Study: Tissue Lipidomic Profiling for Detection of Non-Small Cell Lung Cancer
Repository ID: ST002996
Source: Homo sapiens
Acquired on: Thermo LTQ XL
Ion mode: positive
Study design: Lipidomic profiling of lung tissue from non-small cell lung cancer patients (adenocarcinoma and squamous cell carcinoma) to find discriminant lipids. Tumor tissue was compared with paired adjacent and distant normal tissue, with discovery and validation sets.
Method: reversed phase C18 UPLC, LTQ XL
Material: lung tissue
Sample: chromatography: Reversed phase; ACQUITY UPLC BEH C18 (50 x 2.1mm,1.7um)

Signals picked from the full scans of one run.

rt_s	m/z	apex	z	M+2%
345	853.555	1.0e4	-	-
345	1405.076	9.3e3	-	-
345	754.599	8.8e3	-	-
345	728.587	8.4e3	-	-
345	701.639	8.4e3	-	-
346	701.620	1.2e4	1	-
346	754.607	9.7e3	-	-
346	175.393	8.1e3	-	-
348	702.589	1.5e4	-	-
348	704.577	1.0e4	-	-
348	702.518	9.6e3	-	-
348	207.646	8.4e3	-	-
348	1406.078	8.3e3	-	-
348	1472.072	7.4e3	-	-
349	620.503	2.8e4	1	-
349	1171.724	2.0e4	-	-
349	831.554	2.0e4	-	-
349	852.551	1.7e4	-	-
349	1459.060	1.5e4	-	-
350	754.498	1.1e4	1	-
350	830.657	9.4e3	1	-
351	830.614	2.3e4	1	-
351	830.525	1.5e4	1	-
351	755.514	8.9e3	-	-
352	726.507	1.4e4	1	-
352	705.564	9.3e3	-	-
352	702.508	7.5e3	-	-
353	748.551	3.3e4	1	-
353	780.512	1.4e4	-	-
353	780.488	9.5e3	-	-
353	622.482	7.8e3	-	-
354	860.610	7.5e3	1	-
355	1484.071	1.8e4	1	-
355	762.529	1.7e4	-	-
355	780.621	9.1e3	-	-
356	902.571	4.6e4	1	-
356	197.214	1.4e4	-	-
356	704.589	7.6e3	-	-
357	705.511	1.0e4	-	-
357	100.176	8.7e3	-	-
358	780.455	7.5e3	-	-
359	719.573	2.6e4	1	10
359	880.586	1.2e4	1	-
359	706.556	8.6e3	-	-
360	926.577	7.4e4	1	-
360	100.064	3.2e4	-	-
360	1477.051	2.4e4	1	50
360	890.592	2.3e4	1	-
360	773.535	1.9e4	-	-
360	952.594	1.1e4	1	-
360	903.566	9.7e3	-	-
360	780.477	8.8e3	-	-
360	339.290	8.2e3	-	-
360	780.657	7.4e3	-	-
361	730.628	1.1e4	-	-
361	730.641	9.1e3	-	-
364	734.570	2.7e4	1	-
364	731.511	2.6e4	1	-
364	1434.056	2.3e4	1	-
364	429.374	9.6e3	-	-
366	540.500	6.6e4	1	-
366	416.366	5.5e4	-	-
366	171.150	2.0e4	-	-
366	730.487	1.7e4	1	-
366	184.074	1.1e4	-	-
369	792.556	5.3e4	1	-
369	197.221	2.5e4	-	-
369	730.498	2.3e4	1	-
371	121.122	9.0e4	-	-
371	807.540	7.4e4	1	-
371	806.642	6.6e4	1	-
371	806.499	6.2e4	1	-
371	806.658	4.0e4	1	-
371	199.076	3.1e4	-	-
371	273.506	3.0e4	-	-
371	806.704	2.6e4	-	-
371	806.456	2.4e4	-	-
371	727.578	2.4e4	-	-
371	1178.289	2.3e4	2	-
371	182.638	1.5e4	-	-
371	806.412	1.5e4	2	-
371	806.318	1.4e4	-	-
371	1153.279	1.2e4	-	-
371	806.353	1.2e4	3	-
371	990.525	1.1e4	-	-
371	189.348	8.2e3	-	-
373	677.562	9.8e4	1	-
373	1219.328	7.2e4	2	-
373	1244.835	6.5e4	2	-
373	369.353	5.0e4	1	-
373	201.646	5.0e4	-	-
373	197.223	4.7e4	-	-
373	1205.332	4.1e4	2	-
373	1217.827	3.9e4	1	-
373	712.494	3.7e4	1	-
373	1175.705	3.6e4	1	-
373	861.549	3.5e4	2	-
373	1230.334	3.4e4	2	-
373	756.512	3.0e4	-	-
373	756.608	2.8e4	-	-
373	1381.392	2.6e4	-	-
373	1218.330	2.6e4	2	-
373	760.568	2.5e4	-	-
373	795.519	2.5e4	1	-
373	757.519	2.4e4	-	-
373	199.084	2.3e4	-	-
373	1215.804	2.3e4	2	-
373	201.896	2.2e4	-	-
373	429.093	2.1e4	-	-
373	834.528	2.1e4	-	-
373	505.760	2.0e4	-	-
373	962.532	1.8e4	-	-
373	806.807	1.8e4	-	-
373	584.562	1.8e4	-	-
373	922.539	1.7e4	-	-
373	1208.339	1.5e4	-	-
373	756.669	1.4e4	-	-
373	1191.295	1.4e4	-	-
373	965.454	1.3e4	-	-
373	807.742	1.3e4	-	-
373	241.366	1.2e4	-	-
373	746.516	1.1e4	-	-
373	386.379	1.1e4	-	-
373	617.892	1.0e4	-	-
373	756.439	1.0e4	-	-
373	197.142	9.4e3	-	-
373	223.149	9.2e3	-	-
373	189.345	8.8e3	-	-
373	190.709	7.3e3	-	-
375	806.535	9.9e4	1	17
375	237.093	8.4e4	1	-
375	283.754	6.2e4	-	-
375	105.042	6.1e4	-	-
375	812.544	5.8e4	1	-
375	1192.321	4.8e4	2	-
375	177.034	4.6e4	-	-
375	806.516	4.4e4	1	73
375	1168.310	4.2e4	1	-
375	780.601	4.1e4	-	-
375	836.540	3.7e4	2	-
375	850.540	3.5e4	2	-
375	1179.822	3.1e4	2	-
375	199.079	3.1e4	-	-
375	1170.751	3.0e4	1	-
375	720.541	2.9e4	1	-
375	698.559	2.9e4	-	-
375	823.533	2.6e4	2	-
375	1154.305	2.6e4	2	-
375	837.528	2.5e4	2	-
375	1142.308	2.4e4	1	-
375	876.048	2.3e4	-	-
375	189.142	2.2e4	-	-
375	750.568	2.2e4	-	-
375	734.552	1.9e4	-	-
375	848.543	1.9e4	2	-
375	844.526	1.8e4	-	-
375	798.530	1.6e4	-	-
375	1165.787	1.5e4	-	-
375	189.393	1.4e4	-	-
375	250.957	1.3e4	-	-
375	940.516	1.2e4	-	-
375	1368.394	1.2e4	-	-
375	730.453	1.1e4	-	-
375	251.145	1.1e4	-	-
375	197.303	1.0e4	-	-
375	788.882	1.0e4	-	-
375	189.341	9.7e3	-	-
375	189.358	9.7e3	-	-
375	189.355	9.5e3	-	-
375	189.374	8.9e3	-	-
375	189.363	8.4e3	-	-
375	189.369	7.9e3	-	-
375	199.071	7.5e3	-	-
378	752.523	9.7e4	1	-
378	738.510	9.4e4	1	-
378	716.525	8.7e4	1	-
378	802.538	8.7e4	1	-
378	756.591	8.1e4	1	19
378	730.519	7.3e4	-	-
378	1193.812	5.3e4	2	-
378	1181.311	5.3e4	2	-
378	1167.313	4.3e4	2	-
378	757.528	3.6e4	1	-
378	311.015	3.5e4	-	-
378	838.562	3.1e4	1	-
378	731.567	3.1e4	-	-
378	756.490	2.8e4	1	-
378	756.634	2.6e4	-	-
378	756.503	2.6e4	1	-
378	199.080	2.3e4	-	-
378	195.142	2.2e4	-	-
378	406.330	2.1e4	-	-
378	811.025	2.1e4	-	-
378	1156.296	1.6e4	-	-
378	730.616	1.6e4	-	-
378	862.538	1.6e4	-	-
378	756.658	1.5e4	-	-
378	1166.306	1.4e4	-	-
378	756.688	1.2e4	-	-
378	1203.294	1.1e4	-	-
378	189.360	9.0e3	-	-
378	189.352	8.3e3	-	-
380	756.581	9.6e4	-	-
380	840.577	7.8e4	1	-
380	780.592	7.3e4	1	-
380	757.536	4.4e4	1	-
380	818.569	2.4e4	1	-
380	780.612	2.3e4	-	-
380	825.532	1.8e4	-	-
380	757.604	1.1e4	-	-
380	881.518	9.8e3	-	-
382	1486.090	6.4e4	1	48
385	279.160	4.7e4	-	-
385	391.285	4.3e4	1	-
385	712.531	2.9e4	1	-
385	228.151	1.8e4	-	-
385	332.187	1.3e4	-	-
385	116.143	1.3e4	-	-
387	1474.088	4.2e4	1	38
387	174.161	2.0e4	-	-
387	624.420	1.6e4	-	-
387	738.546	9.7e3	-	-
389	782.517	8.5e4	1	-
389	804.553	8.3e4	1	-
389	782.636	7.5e4	1	10
389	783.538	5.1e4	-	-
389	782.674	3.6e4	1	-
389	195.646	3.5e4	-	-
389	782.455	2.3e4	1	-
389	1471.129	2.3e4	-	-
389	782.397	2.0e4	3	-
389	782.414	1.8e4	-	-
389	782.362	1.6e4	3	-
389	782.345	1.4e4	-	-
389	783.704	1.4e4	-	-
389	782.314	1.3e4	-	-
389	885.550	1.3e4	1	-
389	782.895	1.2e4	-	-
389	794.062	9.5e3	-	-
392	536.166	8.7e4	1	17
392	882.602	8.0e4	1	14
392	721.588	7.9e4	1	10
392	816.577	5.8e4	1	-
392	783.610	5.1e4	1	-
392	100.400	4.3e4	-	-
392	785.597	3.2e4	-	-
392	826.545	2.1e4	1	-
392	688.494	2.0e4	-	-
392	810.602	1.8e4	1	-
392	782.332	1.6e4	3	-
392	195.896	1.6e4	-	-
392	173.907	1.5e4	-	-
392	195.771	1.4e4	-	-
392	782.796	1.4e4	-	-
392	785.119	1.1e4	-	-
392	893.611	9.6e3	-	-
392	778.547	9.3e3	-	-
392	783.204	9.0e3	-	-
394	782.522	3.9e4	-	-
394	625.520	1.5e4	-	-
394	1243.757	1.4e4	1	-
394	782.352	1.1e4	-	-
394	859.534	1.0e4	1	-
396	1322.102	1.8e4	1	-
396	764.561	1.8e4	1	-
396	1192.809	1.3e4	-	-
396	599.505	1.0e4	-	-
396	892.608	8.8e3	-	-
396	664.530	7.7e3	-	-
398	747.605	1.0e4	-	-
401	715.577	8.1e4	1	9
401	928.593	6.0e4	1	17
401	714.510	4.1e4	1	-
401	703.577	2.0e4	-	-
401	586.440	1.5e4	-	-
401	832.624	9.2e3	-	-
403	132.761	9.6e4	-	-
403	784.515	9.4e4	1	8
403	810.530	9.1e4	1	-
403	740.562	8.2e4	1	-
403	738.530	5.4e4	1	-
403	714.546	4.1e4	1	-
403	197.218	2.2e4	-	-
403	835.534	2.0e4	1	-
403	575.505	1.7e4	1	-
403	552.499	9.3e3	-	-
405	636.498	1.7e4	1	-
405	429.374	1.5e4	-	-
405	718.563	1.1e4	-	-
408	1249.741	2.5e4	1	-
408	430.382	1.2e4	-	-
408	719.607	1.0e4	-	-
408	822.601	9.8e3	-	-
408	756.453	8.5e3	-	-
408	445.369	7.8e3	-	-
408	1297.088	7.7e3	-	-
408	1155.738	7.6e3	-	-
410	1244.789	9.7e4	1	30
410	756.587	7.6e4	-	-
410	756.596	4.9e4	-	-
410	766.576	4.3e4	-	-
410	756.513	3.8e4	1	-
410	756.624	2.8e4	1	-
410	756.649	2.6e4	1	-
410	756.462	2.5e4	-	-
410	601.521	1.6e4	1	-
410	756.685	1.5e4	-	-
410	861.549	1.4e4	1	-
410	734.500	1.3e4	1	-
410	756.423	1.2e4	1	-
410	1495.058	1.0e4	1	-
410	189.393	9.8e3	-	-
412	756.525	8.2e4	1	-
412	772.529	3.9e4	-	-
412	756.493	2.7e4	1	-
412	756.665	2.4e4	1	-
412	756.634	2.1e4	-	-
412	756.476	2.1e4	1	-
412	756.444	1.9e4	-	-
412	199.080	1.8e4	-	-
412	1474.091	1.5e4	-	-
412	1040.675	1.3e4	1	-
412	965.509	9.1e3	-	-
415	756.534	8.6e4	1	13
415	1486.086	2.9e4	1	39
415	782.550	2.2e4	-	-
415	809.616	1.9e4	-	-
415	756.657	1.1e4	-	-
415	883.533	9.5e3	-	-
415	202.149	8.9e3	-	-
415	757.509	8.4e3	-	-
417	806.536	6.8e4	1	15
417	806.473	1.5e4	-	-
417	806.719	1.2e4	-	-
417	806.685	1.1e4	-	-
417	201.897	9.5e3	-	-
419	828.553	3.5e4	1	-
419	810.613	2.0e4	-	-
419	201.646	2.0e4	-	-
419	820.586	1.1e4	-	-
419	821.590	1.1e4	-	-
419	808.679	9.0e3	-	-
419	730.573	8.8e3	-	-
419	716.561	8.4e3	-	-
419	807.448	7.4e3	-	-
422	806.525	2.9e4	1	35
422	790.543	2.5e4	-	-
422	806.668	2.2e4	1	56
422	806.492	2.1e4	1	37
422	844.598	1.1e4	-	-
422	806.459	1.0e4	-	-
422	806.431	8.1e3	-	-
424	806.645	3.7e4	1	28
424	806.624	3.1e4	1	-
424	806.502	3.0e4	-	-
424	806.656	1.8e4	1	67
424	806.481	1.6e4	-	-
424	832.658	1.0e4	-	-
424	832.638	1.0e4	-	-
424	832.550	8.8e3	-	-
426	878.620	2.3e4	1	-
426	714.545	1.5e4	-	-
426	718.584	1.4e4	-	-
426	726.509	1.4e4	-	-
426	722.513	1.4e4	1	-
426	836.546	1.2e4	-	-
426	922.541	7.3e3	-	-
429	884.618	4.6e4	1	17
429	818.608	2.0e4	-	-
429	747.519	1.2e4	-	-
431	786.532	1.0e5	1	8
431	384.348	8.9e4	1	-
431	492.479	4.0e4	-	-
431	691.577	1.8e4	-	-
431	1041.707	1.6e4	1	-
431	752.525	9.6e3	-	-
431	680.528	7.3e3	-	-
433	816.591	2.5e4	1	-
433	104.107	2.0e4	-	-
433	118.086	1.8e4	-	-
433	742.577	1.1e4	1	-
436	904.593	6.8e4	1	11
436	728.521	5.5e4	1	-
436	1479.069	2.7e4	1	88
436	1453.053	1.6e4	1	-
436	1450.095	1.1e4	-	-
436	797.591	9.9e3	-	-
436	429.148	8.4e3	-	-
438	706.563	9.3e4	-	-
438	706.510	8.0e4	1	-
438	706.629	3.6e4	-	-
438	1476.105	3.3e4	1	76
438	703.497	3.2e4	-	-
438	706.460	3.0e4	-	-
438	706.652	1.6e4	-	-
438	1456.103	1.1e4	-	-
438	718.555	7.6e3	-	-
441	156.571	8.1e4	-	-
441	703.533	6.4e4	1	-
441	156.682	5.8e4	-	-
